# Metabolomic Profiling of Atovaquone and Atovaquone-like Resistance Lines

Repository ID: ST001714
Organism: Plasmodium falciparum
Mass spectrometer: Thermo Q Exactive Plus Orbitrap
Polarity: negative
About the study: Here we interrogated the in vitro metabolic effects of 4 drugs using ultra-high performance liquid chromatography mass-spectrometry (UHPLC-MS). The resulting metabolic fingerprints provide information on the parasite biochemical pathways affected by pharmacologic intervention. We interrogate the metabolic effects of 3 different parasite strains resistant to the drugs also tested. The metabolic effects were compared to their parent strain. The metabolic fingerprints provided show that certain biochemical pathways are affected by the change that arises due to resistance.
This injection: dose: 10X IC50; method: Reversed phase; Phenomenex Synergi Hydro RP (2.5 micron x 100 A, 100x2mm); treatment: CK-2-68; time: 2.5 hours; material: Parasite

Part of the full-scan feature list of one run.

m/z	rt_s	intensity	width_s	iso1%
87.045	14	5.3e6	14	-
116.929	43	1.6e6	38	-
201.025	46	1.3e7	4	14
343.037	46	3.3e6	3	32
283.029	48	4.0e6	5	4
365.032	48	2.4e6	5	11
447.035	49	2.2e6	5	19
731.013	66	2.7e6	9	18
746.987	66	1.7e6	9	20
227.101	66	1.2e6	9	11
145.098	66	1.1e6	22	7
223.020	66	3.1e7	12	7
305.023	66	3.0e7	10	9
387.026	66	1.9e7	10	12
403.000	66	1.2e7	9	11
469.029	66	9.4e6	10	12
485.003	66	8.7e6	9	13
567.006	66	6.9e6	9	15
649.010	66	4.8e6	9	17
582.980	66	3.0e6	9	15
633.036	66	2.7e6	10	19
664.984	66	2.4e6	9	19
715.039	66	1.6e6	9	21
169.048	66	1.4e6	13	-
141.017	67	1.6e8	12	5
320.997	67	1.3e7	9	9
156.991	67	1.3e7	10	5
551.032	67	5.7e6	9	14
238.994	67	4.5e6	9	7
418.974	67	3.0e6	9	12
500.977	67	3.0e6	9	13
336.971	67	2.0e6	9	9
184.059	69	3.7e6	5	8
102.056	69	2.0e6	4	5
263.097	69	1.8e6	4	13
154.062	69	1.6e6	5	7
266.062	69	1.4e6	4	9
173.104	69	1.3e6	5	6
348.065	69	1.2e6	3	10
236.065	69	9.3e5	5	11
430.068	69	7.5e5	5	14
324.203	71	9.9e5	3	11
227.065	72	3.2e6	3	8
186.038	72	2.3e6	3	6
213.049	72	2.0e6	3	6
170.043	72	1.0e6	3	5
156.028	72	1.0e6	3	5
88.040	72	9.8e5	2	-
309.068	72	7.3e5	3	9
319.094	73	8.5e6	3	11
239.077	73	4.5e6	7	8
104.035	73	4.0e6	2	3
401.098	73	1.4e6	3	14
335.068	73	9.6e5	3	13
145.062	73	3.1e7	5	0
131.046	73	7.2e6	4	4
327.141	73	5.2e6	3	13
286.114	73	4.9e6	2	10
118.051	73	3.5e6	6	-
405.143	73	2.2e6	3	13
270.119	73	2.1e6	2	-
325.125	73	1.8e6	3	13
313.125	73	1.7e6	3	10
146.065	73	1.7e6	5	10
113.036	73	1.4e6	3	3
284.099	73	1.2e6	2	11
364.116	73	1.1e6	3	8
391.127	73	9.9e5	3	14
175.072	73	8.7e5	4	3
298.114	73	7.6e5	3	9
497.172	74	6.9e6	3	15
300.130	74	4.0e6	2	11
369.145	74	2.1e6	3	11
383.161	74	6.6e6	5	12
735.271	74	1.0e6	6	30
239.087	76	1.4e7	10	-
239.095	76	2.4e6	10	-
130.051	76	2.1e6	8	-
713.289	77	2.4e6	6	32
419.170	77	1.2e8	9	16
475.190	77	4.2e7	7	18
417.155	77	1.2e7	9	16
241.092	77	3.6e6	9	9
238.089	77	1.5e6	10	-
240.090	77	1.1e6	10	-
237.091	78	3.3e8	10	8
179.056	78	4.5e6	10	-
238.092	78	1.4e6	10	-
181.072	78	6.4e7	8	7
658.256	81	2.0e6	5	23
616.209	81	7.8e5	5	22
378.111	81	5.4e6	7	10
420.158	82	8.3e6	6	7
322.091	82	2.0e6	9	-
561.177	82	1.1e6	6	20
424.159	82	9.7e5	7	19
242.080	84	3.6e7	10	8
140.012	84	2.1e7	10	2
168.043	84	8.2e6	9	4
114.056	84	4.2e6	9	6
323.078	84	4.1e6	8	-
281.031	84	1.3e6	8	5
272.090	84	8.7e5	9	11
425.146	85	1.7e6	8	13
401.160	85	8.5e5	12	16
217.119	88	9.4e5	6	12
373.165	88	7.4e5	6	12
222.015	90	8.3e5	9	-
195.087	91	6.2e6	5	7
163.061	92	7.5e6	5	7
223.082	92	7.5e6	5	9
415.184	92	2.2e6	8	17
252.145	93	1.8e6	4	12
280.140	94	6.8e6	5	13
116.072	94	3.1e7	6	0
298.151	94	2.2e6	7	12
299.138	94	1.9e6	5	10
117.075	94	1.8e6	6	2
198.075	95	3.3e6	7	8
255.133	95	1.8e6	5	10
211.001	98	7.7e5	10	6
128.072	100	2.0e7	5	7
311.138	100	7.7e5	5	12
210.075	101	3.5e6	7	8
279.132	101	9.5e5	4	15
225.098	104	3.5e6	6	9
165.077	105	3.2e6	6	6
168.066	106	1.3e6	14	9
223.020	108	1.1e6	40	6
156.991	108	1.0e6	51	-
141.017	109	1.5e7	54	5
230.047	114	2.2e6	7	8
148.044	115	1.2e7	6	5
87.045	118	9.1e6	234	-
253.086	129	1.0e6	5	7
217.003	137	2.5e6	39	-
387.118	141	2.5e6	26	13
130.087	143	6.5e7	7	7
283.164	144	3.1e6	7	14
212.090	147	3.3e6	22	-
150.042	155	1.4e6	7	5
130.087	155	7.8e7	8	7
283.164	155	3.4e6	6	12
226.075	155	1.2e6	9	7
261.182	156	8.8e5	5	13
333.143	158	1.8e6	7	15
311.161	158	1.1e6	6	24
180.067	159	3.0e7	7	10
383.123	159	1.8e6	6	19
361.141	159	1.3e6	6	19
116.929	161	5.1e6	217	-
262.070	161	1.2e6	9	11
201.124	164	7.9e5	7	9
203.067	167	1.3e6	7	8
293.052	170	7.9e5	6	10
135.031	171	1.6e7	8	6
217.034	171	1.4e6	8	9
189.052	179	5.8e6	9	7
239.033	179	2.6e6	7	8
151.061	179	1.6e6	132	6
158.939	179	1.0e6	49	3
253.086	182	1.1e6	8	9
203.067	184	1.7e6	9	9
217.003	188	3.4e6	41	7
219.062	188	1.4e6	8	7
249.978	188	1.2e6	60	7
373.209	191	9.3e5	9	18
155.002	196	8.2e5	46	3
254.116	197	1.4e6	7	9
121.029	201	7.8e5	120	-
228.049	203	1.6e6	5	8
168.028	203	8.8e5	5	5
337.063	205	7.5e5	11	13
315.081	207	7.7e6	17	12
346.010	207	7.8e5	17	12
146.028	207	9.3e5	6	-
146.046	213	4.6e8	13	6
128.035	213	1.3e7	13	5
293.099	213	8.7e6	11	12
243.098	213	4.8e6	11	11
102.056	213	4.6e6	11	5
147.043	213	9.0e5	13	-
146.057	214	1.0e6	10	-
245.971	215	1.6e6	16	-
146.028	217	1.0e6	4	6
229.083	219	5.0e7	11	10
398.118	221	1.8e6	11	15
382.173	226	4.4e6	7	17
228.049	226	1.1e6	22	8
187.109	226	9.5e5	7	9
158.939	243	8.2e5	199	-
217.003	248	3.3e6	32	7
341.147	248	7.3e5	7	15
132.030	262	6.3e7	13	4
115.004	262	1.7e6	14	7
88.040	262	1.6e6	14	4
137.040	263	9.7e6	14	0
287.050	263	3.9e6	12	9
292.060	263	1.2e6	13	-
214.033	269	1.5e6	22	-
171.041	274	4.1e6	12	7
189.052	274	2.8e6	12	7
211.034	277	7.8e5	11	7
246.073	286	1.2e6	13	9
155.002	298	8.7e5	148	2
203.067	307	1.0e6	14	-
233.078	316	3.5e6	12	9
223.020	332	7.5e5	74	-
249.978	333	1.5e6	148	6
290.099	337	1.0e6	14	11
333.059	342	7.5e5	9	11
272.089	345	9.1e5	13	10
258.038	347	1.9e6	9	7
241.012	349	5.6e6	8	7
164.072	353	3.2e7	9	10
246.075	353	2.3e6	11	-
351.133	353	8.4e5	7	21
547.121	356	1.5e6	11	18
179.056	362	8.3e5	11	7
151.061	365	1.6e6	64	7
195.051	366	8.9e6	12	7
135.030	370	1.2e6	8	5
267.073	374	3.3e6	7	11
247.093	374	1.4e6	8	9
232.975	381	8.3e5	119	6
467.035	389	1.1e6	10	10
445.053	390	9.7e6	10	12
217.003	407	4.4e6	61	7
231.098	407	1.8e6	8	10
269.075	407	9.4e5	15	9
141.017	407	1.1e7	148	4
121.029	407	9.9e5	203	7
383.114	412	5.0e6	4	15
481.091	413	8.4e5	6	13
178.973	416	2.4e6	9	2
216.928	417	2.0e6	8	-
314.905	417	1.4e6	9	-
160.935	417	1.2e6	14	-
174.947	417	1.0e6	30	-
87.045	419	7.9e6	89	5
130.944	419	8.8e5	20	-
247.093	419	7.8e6	25	10
345.070	419	4.2e6	10	10
412.882	419	1.6e6	13	-
443.047	419	1.1e6	9	10
510.859	419	7.3e5	12	-
196.895	420	2.2e6	9	-
196.894	425	1.7e6	8	-
96.962	425	7.9e5	6	-
96.979	426	1.1e6	3	-
178.940	426	7.4e5	3	-
96.969	429	4.6e8	14	0
176.936	429	7.0e7	15	-
245.043	429	3.4e6	9	6
178.940	429	9.7e5	6	-
156.991	429	1.4e6	15	-
158.925	430	1.1e6	13	-
292.923	431	1.1e8	16	1
488.877	431	8.1e6	17	-
96.959	431	1.6e6	3	-
684.831	431	1.2e6	16	-
392.905	431	8.8e5	17	-
195.950	431	7.7e5	15	-
194.946	432	2.7e8	15	0
390.900	432	2.5e7	17	-
586.854	432	3.7e6	16	-
140.977	432	2.4e6	25	-
294.927	433	2.8e6	16	-
96.960	433	1.4e6	6	-
196.894	433	1.3e6	3	-
96.979	433	9.0e5	4	-
96.963	433	8.8e5	5	-
429.058	438	1.1e6	7	13
356.999	441	1.7e7	5	7
454.976	441	6.9e6	5	7
552.953	441	1.5e6	5	7
259.022	441	3.0e7	5	7
519.052	441	1.8e6	4	12
196.895	443	1.6e6	11	-
130.944	443	1.0e6	13	-
115.921	443	7.8e5	42	-
140.986	444	1.4e6	7	3
142.972	445	1.0e6	4	-
310.202	445	9.3e5	4	17
289.213	445	9.0e5	8	14
345.276	445	8.3e5	4	18
110.976	445	8.3e5	9	-
178.973	446	2.5e6	6	2
103.040	446	2.3e6	4	5
216.928	446	1.6e6	11	-
89.024	446	1.1e6	5	4
141.017	447	7.0e6	7	4
122.976	447	7.7e5	10	-
119.035	447	7.3e5	7	5
304.115	447	1.7e6	5	12
217.003	447	1.4e6	10	7
321.231	447	1.0e6	4	15
325.115	449	2.1e6	5	13
154.928	449	1.4e6	10	-
132.946	450	5.9e6	8	-
197.808	450	5.2e6	5	2
134.895	450	4.8e6	5	-
195.811	450	4.2e6	5	2
289.033	450	3.0e6	7	8
134.943	450	2.0e6	8	-
136.892	450	1.6e6	5	-
326.065	450	8.4e5	5	12
387.010	450	8.3e5	5	8
326.989	451	8.6e5	5	6
229.012	451	4.0e6	6	6
177.040	451	8.2e5	9	7
200.098	452	7.4e6	21	9
204.092	453	8.6e5	20	9
146.046	458	1.4e7	5	6
256.160	461	1.1e7	12	13
260.154	461	1.2e6	12	14
171.006	462	2.4e7	8	3
125.001	464	3.4e6	6	3
92.928	464	8.6e5	30	-
343.020	464	7.5e5	8	7
89.024	465	1.3e8	8	0
90.027	465	4.3e6	7	1
233.078	465	2.7e6	7	8
329.039	465	2.3e6	5	10
268.983	465	1.2e6	9	4
114.020	465	7.9e5	5	6
157.025	465	9.3e7	6	5
113.036	465	1.4e7	6	4
187.042	465	9.0e5	9	7
315.058	466	4.6e6	5	10
255.002	466	1.9e6	6	5
203.067	466	1.5e6	6	-
193.002	466	7.7e5	6	7
137.023	469	2.2e6	8	4
357.071	469	1.0e6	4	10
297.014	469	7.4e5	5	5
199.038	471	1.5e7	6	5
146.983	471	1.3e6	16	4
115.021	471	1.5e6	8	3
135.027	471	1.3e6	8	4
144.030	472	3.8e6	7	6
126.020	472	1.3e6	7	6
128.035	473	5.0e7	6	6
164.012	473	2.2e6	6	5
155.002	476	1.2e6	23	-
229.012	477	4.8e6	15	5
171.027	477	1.7e6	32	-
116.972	477	1.0e6	29	2
321.231	478	8.2e5	21	18
110.985	481	4.6e6	7	1
334.033	482	2.7e6	8	13
211.001	482	1.1e6	8	5
185.043	483	8.0e5	5	-
203.083	484	4.1e6	7	12
249.055	485	1.6e6	7	8
178.973	490	1.2e6	24	-
247.093	494	4.9e6	7	10
223.020	494	1.2e6	22	7
194.095	496	1.6e6	22	-
259.022	496	1.6e6	10	6
184.002	496	1.9e6	8	3
159.103	496	7.6e5	55	-
217.083	500	1.7e6	8	10
404.053	501	1.4e6	9	-
306.076	502	8.8e7	8	12
613.160	502	5.1e6	6	23
328.058	503	4.0e6	12	11
635.142	503	7.5e5	8	22
103.040	506	6.9e6	44	-
160.061	510	1.1e6	7	7
127.001	515	2.1e6	20	-
185.043	516	2.1e6	19	-
178.973	519	1.1e6	19	-
188.018	524	9.7e5	12	-
146.966	525	7.1e6	7	0
124.984	525	2.4e6	7	-
143.991	527	3.0e6	10	2
130.051	531	3.3e6	7	5
155.010	534	1.8e6	7	6
308.125	534	1.3e6	9	16
141.017	537	2.3e7	53	5
223.020	537	1.6e6	29	-
194.095	537	1.2e6	26	9
299.006	537	8.1e5	48	9
116.929	538	1.5e6	30	-
151.061	539	1.0e6	102	-
185.043	542	2.0e6	28	7
168.991	546	1.7e6	16	-
87.009	551	8.4e6	10	3
169.012	551	2.4e6	11	6
249.055	551	2.0e6	9	-
662.102	560	1.9e7	10	24
662.603	560	2.3e6	8	9
540.053	560	1.4e6	9	15
158.119	569	1.8e6	43	9
185.043	569	1.5e6	86	7
127.001	570	1.5e6	8	3
223.020	570	1.2e6	86	-
145.051	599	7.9e5	9	6
245.114	617	1.0e6	8	11
